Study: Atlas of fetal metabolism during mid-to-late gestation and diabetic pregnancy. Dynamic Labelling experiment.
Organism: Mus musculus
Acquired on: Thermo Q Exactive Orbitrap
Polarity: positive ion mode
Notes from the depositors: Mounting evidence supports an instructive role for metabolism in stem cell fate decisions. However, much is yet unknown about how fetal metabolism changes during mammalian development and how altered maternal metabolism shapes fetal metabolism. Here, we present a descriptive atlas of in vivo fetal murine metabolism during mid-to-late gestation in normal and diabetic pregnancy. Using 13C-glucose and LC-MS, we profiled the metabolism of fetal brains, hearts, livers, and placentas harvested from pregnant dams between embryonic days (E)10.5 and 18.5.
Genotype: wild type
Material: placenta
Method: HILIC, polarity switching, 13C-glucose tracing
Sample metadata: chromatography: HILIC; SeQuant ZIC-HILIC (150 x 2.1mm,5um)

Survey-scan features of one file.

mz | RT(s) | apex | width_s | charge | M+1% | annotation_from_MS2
680.4782 | 1402 | 1.1e5 | 23 | 1 | 48 |
369.0223 | 1432 | 1.6e5 | 63 | 1 | 19 |
114.0914 | 1438 | 1.6e5 | 40 | - | - |
79.0217 | 1448 | 3.6e5 | 94 | - | - |
79.0217 | 1455 | 3.4e5 | 30 | - | - |
118.0863 | 1468 | 1.7e5 | 37 | - | - |
118.0862 | 1489 | 1.7e5 | 13 | - | - |
171.1125 | 1495 | 3.8e5 | 40 | - | - | C8H15N2O2+
130.1589 | 1495 | 1.4e5 | 90 | - | - |
114.0913 | 1505 | 1.6e5 | 50 | - | - |
114.0914 | 1525 | 1.7e5 | 30 | - | - |
79.0217 | 1536 | 3.3e5 | 34 | - | - |
130.1589 | 1552 | 2.3e5 | 57 | - | - |
114.0913 | 1555 | 1.6e5 | 20 | - | - |
79.0217 | 1565 | 3.3e5 | 101 | - | - |
130.1589 | 1599 | 3.9e5 | 47 | - | - |
114.0913 | 1599 | 1.7e5 | 43 | - | - |
114.0913 | 1619 | 1.6e5 | 37 | - | - |
130.1589 | 1646 | 1.0e6 | 37 | 1 | 8 |
118.0863 | 1646 | 2.5e5 | 158 | - | - |
104.0709 | 1650 | 1.0e5 | 47 | - | - |
130.1589 | 1663 | 1.7e6 | 23 | 1 | 0 |
131.1622 | 1666 | 1.5e5 | 30 | - | - |
